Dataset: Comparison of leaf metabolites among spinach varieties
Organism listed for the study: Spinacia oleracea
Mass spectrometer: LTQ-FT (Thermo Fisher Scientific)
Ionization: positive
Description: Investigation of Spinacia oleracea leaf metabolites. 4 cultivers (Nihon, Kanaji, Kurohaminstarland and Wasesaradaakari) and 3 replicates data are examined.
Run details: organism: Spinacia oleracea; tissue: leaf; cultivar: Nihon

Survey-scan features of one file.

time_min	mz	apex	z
38.15	280.248	1.2e4	-
38.15	253.088	4.1e3	-
38.19	836.498	6.3e3	-
38.22	470.356	2.4e4	-
38.22	249.206	1.3e4	-
38.22	143.118	1.2e4	-
38.25	541.281	2.8e4	-
38.25	376.029	2.2e4	-
38.29	415.448	1.3e4	-
38.29	615.404	1.2e4	-
38.29	1495.695	1.1e4	-
38.29	394.338	9.0e3	-
38.32	236.184	4.1e4	-
38.32	1140.651	1.0e4	-
38.35	734.569	9.3e3	-
38.35	518.308	5.7e3	-
38.38	570.826	8.2e3	-
38.38	818.410	8.1e3	-
38.41	540.955	8.1e3	-
38.41	304.636	6.4e3	-
38.45	266.232	3.3e4	-
38.45	810.899	1.8e4	-
38.45	1133.739	1.2e4	-
38.45	224.185	9.2e3	-
38.48	253.086	1.9e4	-
38.48	249.206	1.8e4	-
38.48	788.652	4.1e3	-
38.52	379.038	3.2e4	-
38.52	812.416	8.4e3	-
38.52	541.264	3.7e3	-
38.55	810.433	8.0e3	-
38.59	610.268	6.7e3	-
38.59	304.637	6.3e3	-
38.63	380.037	6.5e3	-
38.63	1123.612	4.5e3	-
38.66	266.232	2.8e4	-
38.66	853.562	1.4e4	-
38.66	726.358	8.2e3	-
38.70	253.086	1.9e4	-
38.70	553.260	1.6e4	-
38.70	551.351	1.3e4	-
38.70	405.209	7.7e3	-
38.73	609.264	2.0e4	-
38.73	381.035	1.3e4	-
38.73	188.019	9.7e3	-
38.73	610.258	5.7e3	-
38.73	610.305	5.6e3	-
38.77	394.329	8.9e3	-
38.80	754.537	1.4e4	-
38.80	570.324	1.2e4	-
38.80	810.448	5.9e3	-
38.84	224.185	5.6e3	-
38.87	249.206	1.5e4	-
38.91	381.035	1.5e4	-
38.91	818.914	6.4e3	-
38.94	415.197	1.1e4	-
38.94	539.625	1.0e4	-
38.94	1140.652	8.1e3	-
38.97	266.232	3.4e4	-
38.97	609.261	2.3e4	-
38.97	810.879	2.1e4	-
38.97	394.318	1.2e4	-
38.97	359.747	8.5e3	-
38.97	377.032	5.0e3	-
39.01	143.118	1.0e4	-
39.04	379.038	3.3e4	-
39.04	188.019	8.0e3	-
39.04	726.358	5.9e3	-
39.08	142.097	2.6e4	-
39.08	235.182	2.0e4	-
39.08	540.935	7.5e3	-
39.11	786.616	7.6e3	-
39.11	540.955	5.9e3	-
39.11	379.031	4.2e3	-
39.14	810.398	2.0e4	-
39.14	818.411	1.4e4	-
39.14	570.826	1.1e4	-
39.17	142.097	2.7e4	-
39.21	188.019	1.1e4	-
39.24	1470.087	1.8e4	-
39.24	1470.421	1.3e4	-
39.24	394.329	8.0e3	-
39.28	266.232	3.4e4	-
39.28	1120.727	1.4e4	-
39.28	810.433	9.2e3	2
39.28	643.586	5.2e3	-
39.32	541.280	2.4e4	-
39.32	143.118	1.2e4	-
39.32	415.448	1.1e4	-
39.32	540.600	9.9e3	-
39.32	224.185	8.7e3	-
39.39	394.320	6.8e3	-
39.42	379.038	3.0e4	-
39.42	405.209	6.2e3	-
39.42	788.573	5.2e3	-
39.46	599.390	1.2e4	-
39.46	280.248	1.2e4	-
39.49	249.206	1.6e4	-
39.49	376.044	1.4e4	-
39.52	198.185	6.8e3	-
39.52	189.017	5.6e3	-
39.55	609.263	2.1e4	-
39.55	768.553	9.1e3	-
39.55	304.645	5.9e3	-
39.55	600.399	5.5e3	-
39.61	394.322	9.5e3	-
39.61	143.118	6.1e3	-
39.61	1101.635	5.9e3	-
39.71	236.184	4.1e4	-
39.71	672.416	4.0e4	-
39.71	655.389	3.6e4	-
39.71	280.248	1.0e4	-
39.71	811.381	9.4e3	-
39.71	812.416	9.1e3	-
39.74	540.620	8.5e3	-
39.74	551.853	7.0e3	-
39.74	236.187	4.1e3	-
39.78	553.595	9.5e3	-
39.78	610.269	5.2e3	-
39.81	266.232	2.9e4	-
39.81	359.750	9.8e3	-
39.84	1495.696	1.3e4	-
39.88	541.281	2.8e4	-
39.88	539.626	1.1e4	-
39.88	143.118	9.4e3	-
39.88	343.266	8.0e3	-
39.95	188.019	8.0e3	-
39.98	142.097	2.3e4	-
40.02	378.031	2.0e4	-
40.02	249.206	1.1e4	-
40.02	1124.598	4.6e3	-
40.05	469.353	4.0e4	-
40.05	381.035	1.6e4	-
40.05	391.284	9.9e3	-
40.05	143.118	9.8e3	-
40.05	539.617	9.5e3	-
40.05	812.416	7.4e3	-
40.08	224.185	6.8e3	-
40.08	811.885	5.0e3	-
40.12	376.042	1.8e4	-
40.12	575.503	1.1e4	-
40.15	266.232	3.4e4	-
40.15	540.933	6.3e3	-
40.15	380.038	5.4e3	-
40.18	610.268	6.0e3	-
40.18	377.033	5.5e3	-
40.21	861.549	1.2e4	-
40.21	394.316	1.1e4	-
40.21	570.826	8.3e3	-
40.24	649.384	3.5e4	1
40.24	934.544	2.4e4	-
40.24	867.371	2.1e4	-
40.24	1200.805	1.8e4	-
40.24	502.280	1.6e4	-
40.24	794.236	1.5e4	-
40.24	432.244	1.4e4	-
40.24	299.149	1.2e4	-
40.24	792.205	5.6e3	-
40.27	516.295	2.0e4	-
40.27	288.623	1.5e4	-
40.27	520.329	1.3e4	-
40.27	460.269	1.1e4	-
40.27	415.220	8.9e3	-
40.27	540.620	7.8e3	-
40.27	405.459	4.6e3	-
40.30	249.206	1.9e4	-
40.30	1017.517	1.5e4	2
40.30	1120.727	1.1e4	-
40.30	787.621	5.3e3	-
40.33	188.019	8.3e3	-
40.33	540.597	4.5e3	-
40.36	735.572	5.6e3	-
40.39	553.595	7.8e3	-
40.39	394.322	7.6e3	-
40.42	379.038	3.3e4	-
40.42	376.042	2.0e4	-
40.46	497.310	3.2e4	-
40.49	142.097	3.0e4	-
40.49	1495.706	1.1e4	-
40.49	755.539	7.4e3	-
40.53	1139.650	1.7e4	-
40.53	540.601	7.8e3	-
40.53	380.038	5.4e3	-
40.56	266.232	3.3e4	-
40.56	198.185	6.3e3	-
40.63	553.595	7.9e3	-
40.67	609.263	1.9e4	-
40.67	1133.738	1.1e4	-
40.67	540.934	9.0e3	-
40.70	266.232	2.7e4	-
40.70	381.035	1.3e4	-
40.74	810.399	2.4e4	-
40.74	610.212	7.3e3	-
40.77	236.184	3.6e4	-
40.77	541.615	8.6e3	-
40.77	836.498	8.2e3	-
40.81	379.038	3.2e4	-
40.81	1132.736	1.5e4	-
40.81	735.571	1.4e4	-
40.81	786.616	1.3e4	-
40.84	142.097	2.5e4	-
40.84	1140.653	1.2e4	-
40.91	541.281	3.0e4	-
40.91	235.182	1.9e4	-
40.91	853.563	1.7e4	-
40.91	143.118	1.5e4	-
40.94	376.029	2.1e4	-
40.94	810.433	1.4e4	-
40.94	188.017	7.3e3	-
40.98	142.097	2.1e4	-
40.98	726.360	9.1e3	-
40.98	540.620	8.4e3	-
41.01	381.035	1.3e4	-
41.01	520.330	1.0e4	-
41.01	405.209	7.7e3	-
41.01	540.597	6.6e3	-
41.04	541.281	3.4e4	-
41.04	376.042	2.1e4	-
41.04	612.208	1.5e4	-
41.04	798.564	7.2e3	-
41.07	236.184	4.2e4	-
41.07	266.232	2.7e4	-
41.07	353.268	1.7e4	-
41.07	188.018	9.0e3	-
41.10	643.587	1.2e4	-
41.13	1123.595	1.2e4	-
41.16	609.299	1.4e4	-
41.16	236.175	4.3e3	-
41.18	291.702	1.9e4	2
41.18	194.474	1.3e4	-
41.21	291.712	2.0e4	2
41.21	291.704	2.0e4	2
41.21	291.710	1.9e4	2
41.21	292.206	1.4e4	-
41.21	787.622	9.9e3	-
41.21	786.632	7.1e3	-
41.24	609.263	2.5e4	1
41.27	249.206	1.6e4	-
41.27	304.641	1.5e4	-
41.29	376.044	1.4e4	-
41.29	551.351	1.4e4	-
41.29	377.035	4.6e3	-
41.32	861.548	1.1e4	-
41.32	812.580	7.0e3	-
41.35	1160.327	1.6e4	-
41.35	1495.708	1.1e4	-
41.35	643.587	1.1e4	-
41.35	878.575	8.9e3	-
41.35	810.448	7.9e3	-
41.38	1160.662	1.3e4	-
41.38	818.412	1.2e4	-
41.38	731.448	9.5e3	-
41.38	836.455	5.7e3	-
41.47	266.232	2.5e4	-
41.47	769.557	9.9e3	-
41.50	249.206	1.3e4	-
41.53	376.042	2.3e4	-
41.53	835.494	9.1e3	-
41.56	570.324	9.1e3	-
41.60	142.097	2.1e4	-
41.60	540.934	8.3e3	-
41.66	143.118	8.9e3	-
41.69	266.232	2.7e4	-
41.73	610.265	5.9e3	-
41.76	338.341	1.9e4	-
41.76	812.420	9.0e3	-
41.76	393.301	6.8e3	-
41.79	812.580	9.3e3	-
41.79	454.280	8.4e3	-
41.79	540.600	7.5e3	-
41.82	541.281	3.3e4	-
41.82	609.262	2.1e4	-
41.82	188.019	1.1e4	-
41.82	143.117	8.7e3	-
41.86	345.281	6.4e3	-
41.89	266.232	2.9e4	-
41.89	379.043	5.2e3	-
41.89	878.575	5.0e3	-
41.89	540.627	4.3e3	-
41.92	1123.615	8.1e3	-
41.96	836.536	2.8e4	-
41.96	852.559	2.7e4	-
41.96	142.097	2.0e4	-
41.96	810.933	7.4e3	-
41.96	715.509	7.0e3	-
41.99	605.249	1.1e4	-
41.99	378.042	8.2e3	-
42.03	143.118	1.2e4	-
42.03	539.624	1.1e4	-
42.03	405.209	6.1e3	-
42.06	540.620	8.4e3	-
42.06	359.750	8.3e3	-
42.09	541.615	9.0e3	-
42.09	359.754	8.6e3	-
42.09	852.520	6.1e3	-
42.13	378.031	2.2e4	-
42.13	609.264	1.8e4	-
42.13	338.341	1.8e4	-
42.13	786.616	1.5e4	-
42.13	788.591	5.6e3	-
42.16	818.912	7.3e3	-
42.20	551.351	1.3e4	-
42.20	789.609	1.1e4	-
42.23	236.184	4.2e4	-
42.23	266.232	2.6e4	-
42.23	810.433	9.6e3	-
42.37	143.118	1.2e4	-
42.37	835.517	7.7e3	-
42.37	304.636	5.2e3	-
42.41	236.184	4.1e4	-
42.41	714.506	1.8e4	1
42.44	142.097	2.1e4	-
42.44	376.042	1.8e4	-
42.48	609.263	2.0e4	-
42.48	249.206	1.2e4	-
42.51	236.184	4.1e4	-
42.51	266.232	2.5e4	-
42.51	1103.701	1.1e4	-
42.51	570.325	9.2e3	-
42.51	812.417	8.5e3	-
42.51	861.549	7.3e3	-
42.51	810.948	5.0e3	-
42.55	553.261	1.4e4	-
42.55	1495.721	1.4e4	-
42.55	1141.655	6.6e3	-
42.55	304.644	4.8e3	-
42.58	818.412	7.3e3	-
42.62	551.351	1.4e4	-
42.62	541.269	6.0e3	-
42.65	394.331	8.9e3	-
42.65	756.554	7.6e3	-
42.69	609.263	2.3e4	-
42.69	393.302	4.9e3	-
42.72	188.019	7.8e3	-
42.79	811.919	3.0e4	-
42.79	836.502	5.9e3	-
42.79	189.018	5.4e3	-
42.83	345.282	6.5e3	-
42.83	304.646	4.5e3	-
42.86	376.042	1.9e4	-
42.86	610.212	6.7e3	-
42.90	786.566	2.2e4	-
42.90	381.035	1.9e4	-
42.90	143.118	1.1e4	-
42.90	415.197	9.7e3	-
42.90	575.503	8.8e3	-
42.93	769.556	1.2e4	-
42.93	359.750	9.0e3	-
42.93	380.023	5.4e3	-
42.97	188.019	7.2e3	-
43.00	480.308	1.7e4	-
43.00	788.572	5.4e3	-
43.04	142.097	1.9e4	-
43.04	304.637	4.3e3	-
43.07	469.353	4.0e4	-
43.07	266.232	2.4e4	-
43.07	768.553	2.3e4	-
43.07	609.264	2.0e4	-
43.07	553.595	1.1e4	-
43.07	541.616	9.5e3	-
43.07	540.598	8.8e3	-
43.07	380.036	5.6e3	-
43.07	610.210	3.8e3	-
43.11	837.540	1.0e4	-
43.11	188.018	8.2e3	-
43.14	249.206	1.2e4	-
43.21	643.587	8.9e3	-
43.25	188.020	6.6e3	-
43.28	788.607	4.2e4	-
43.28	143.118	1.0e4	-
43.28	540.599	9.9e3	-
43.28	810.949	6.5e3	-
43.31	379.038	3.2e4	-
43.31	394.327	9.2e3	-
43.31	188.017	4.7e3	-
43.35	142.097	1.9e4	-
43.35	224.185	4.9e3	-
43.38	818.412	7.6e3	-
43.38	811.437	4.6e3	-
43.42	376.031	1.4e4	-
43.48	609.264	2.0e4	-
43.48	249.206	1.2e4	-
43.48	188.019	8.3e3	-
43.51	382.029	1.1e4	-
43.51	496.328	6.7e3	-
43.51	754.536	5.1e3	-
43.51	1124.626	4.3e3	-
43.55	393.302	6.8e3	-
43.55	1253.530	6.0e3	-
43.58	379.038	3.5e4	1
43.58	619.435	7.3e3	-
43.61	143.118	9.7e3	-
43.61	612.208	7.3e3	-
43.61	1126.689	5.7e3	-
43.64	810.399	2.2e4	-
43.64	304.644	6.9e3	-
43.67	142.097	1.7e4	-
43.67	612.289	7.4e3	-
43.67	379.043	3.4e3	-
43.71	787.621	1.0e4	-
